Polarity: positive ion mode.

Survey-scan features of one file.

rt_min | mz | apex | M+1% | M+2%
3.47 | 257.979 | 6.6e3 | - | -
3.47 | 555.352 | 7.0e3 | 61 | -
3.47 | 991.557 | 4.4e3 | - | -
3.48 | 775.426 | 8.9e3 | - | -
3.48 | 723.734 | 8.8e3 | - | -
3.48 | 775.573 | 7.6e3 | - | -
3.48 | 904.497 | 5.4e3 | - | -
3.48 | 648.740 | 4.9e3 | - | -
3.48 | 724.002 | 4.8e3 | - | -
3.48 | 648.544 | 4.7e3 | - | -
3.48 | 304.247 | 1.0e4 | 17 | -
3.48 | 834.997 | 8.4e3 | - | -
3.48 | 723.866 | 7.4e3 | - | -
3.48 | 835.145 | 6.8e3 | - | -
3.48 | 229.139 | 4.3e3 | - | -
3.48 | 986.623 | 3.8e3 | - | -
3.48 | 720.792 | 3.7e3 | 72 | -
3.49 | 701.819 | 4.0e3 | 30 | -
3.50 | 577.366 | 8.5e3 | 51 | -
3.50 | 331.209 | 8.4e3 | - | -
3.50 | 282.903 | 3.7e3 | - | -
3.51 | 98.984 | 5.0e3 | - | -
3.52 | 298.044 | 4.0e4 | - | -
3.52 | 280.097 | 7.3e3 | - | -
3.52 | 229.143 | 3.8e3 | - | -
3.52 | 185.022 | 7.1e3 | - | -
3.52 | 733.582 | 4.9e3 | - | -
3.53 | 599.378 | 8.4e3 | 57 | -
3.53 | 733.783 | 4.5e3 | - | -
3.54 | 171.148 | 2.1e4 | 9 | -
3.55 | 679.355 | 6.7e3 | 66 | -
3.55 | 621.388 | 6.6e3 | 74 | -
3.55 | 882.889 | 4.2e3 | 98 | -
3.55 | 724.698 | 1.3e4 | 106 | -
3.55 | 544.027 | 1.0e4 | 33 | -
3.55 | 719.375 | 1.0e4 | 115 | -
3.55 | 543.775 | 9.5e3 | 71 | -
3.55 | 732.022 | 5.0e3 | 125 | -
3.55 | 737.345 | 4.0e3 | 157 | -
3.56 | 848.213 | 5.4e3 | - | -
3.56 | 678.571 | 5.2e3 | - | -
3.56 | 847.961 | 5.1e3 | - | -
3.56 | 678.771 | 4.9e3 | - | -
3.56 | 629.792 | 4.1e3 | 73 | -
3.57 | 648.765 | 9.0e3 | 60 | -
3.57 | 779.399 | 4.0e3 | 122 | -
3.57 | 608.305 | 3.9e3 | 87 | -
3.58 | 643.405 | 8.0e3 | 57 | -
3.60 | 665.418 | 6.8e3 | 70 | -
3.60 | 282.903 | 4.1e3 | - | -
3.60 | 695.882 | 2.7e4 | 70 | -
3.60 | 706.872 | 1.2e4 | 75 | -
3.60 | 714.856 | 1.0e4 | 76 | -
3.60 | 476.906 | 1.0e4 | 71 | -
3.60 | 613.342 | 8.2e3 | 55 | -
3.60 | 970.424 | 7.3e3 | 105 | -
3.61 | 633.845 | 5.7e3 | 69 | -
3.62 | 236.168 | 5.5e3 | - | -
3.62 | 149.061 | 1.7e4 | 10 | -
3.62 | 687.432 | 6.9e3 | 72 | -
3.62 | 217.104 | 5.9e3 | - | -
3.62 | 295.049 | 4.7e3 | - | -
3.62 | 199.130 | 4.7e3 | - | -
3.63 | 118.064 | 7.3e3 | - | -
3.64 | 646.576 | 2.0e4 | 42 | -
3.64 | 646.324 | 1.3e4 | 122 | -
3.64 | 861.424 | 6.4e3 | 146 | -
3.64 | 709.443 | 6.9e3 | 77 | -
3.64 | 478.973 | 4.3e3 | - | -
3.65 | 331.203 | 8.2e3 | 21 | -
3.65 | 768.422 | 6.8e3 | - | -
3.65 | 922.105 | 5.7e3 | - | -
3.65 | 921.702 | 5.2e3 | 30 | -
3.65 | 768.760 | 4.4e3 | - | -
3.65 | 218.151 | 3.9e3 | - | -
3.66 | 921.904 | 6.9e3 | - | -
3.66 | 768.254 | 5.0e3 | 121 | -
3.66 | 493.649 | 4.9e3 | 68 | -
3.66 | 922.300 | 4.2e3 | - | -
3.66 | 731.456 | 6.1e3 | 81 | -
3.66 | 282.907 | 4.2e3 | - | -
3.67 | 112.978 | 1.2e4 | - | -
3.68 | 753.475 | 6.2e3 | 80 | -
3.68 | 508.330 | 5.8e3 | 81 | -
3.68 | 885.073 | 4.7e3 | - | -
3.68 | 737.397 | 7.0e3 | - | -
3.68 | 884.881 | 6.0e3 | - | -
3.68 | 753.466 | 5.6e3 | 89 | -
3.68 | 737.741 | 4.3e3 | - | -
3.68 | 885.085 | 3.9e3 | - | -
3.69 | 257.979 | 6.6e3 | - | -
3.69 | 884.680 | 6.5e3 | - | -
3.69 | 737.240 | 5.1e3 | 112 | -
3.69 | 884.478 | 5.0e3 | 30 | -
3.69 | 523.001 | 7.2e3 | 75 | -
3.69 | 775.482 | 5.1e3 | 93 | -
3.69 | 82.014 | 3.7e3 | - | -
3.70 | 184.002 | 9.7e3 | - | -
3.70 | 775.489 | 5.4e3 | 86 | -
3.72 | 537.677 | 7.5e3 | 81 | -
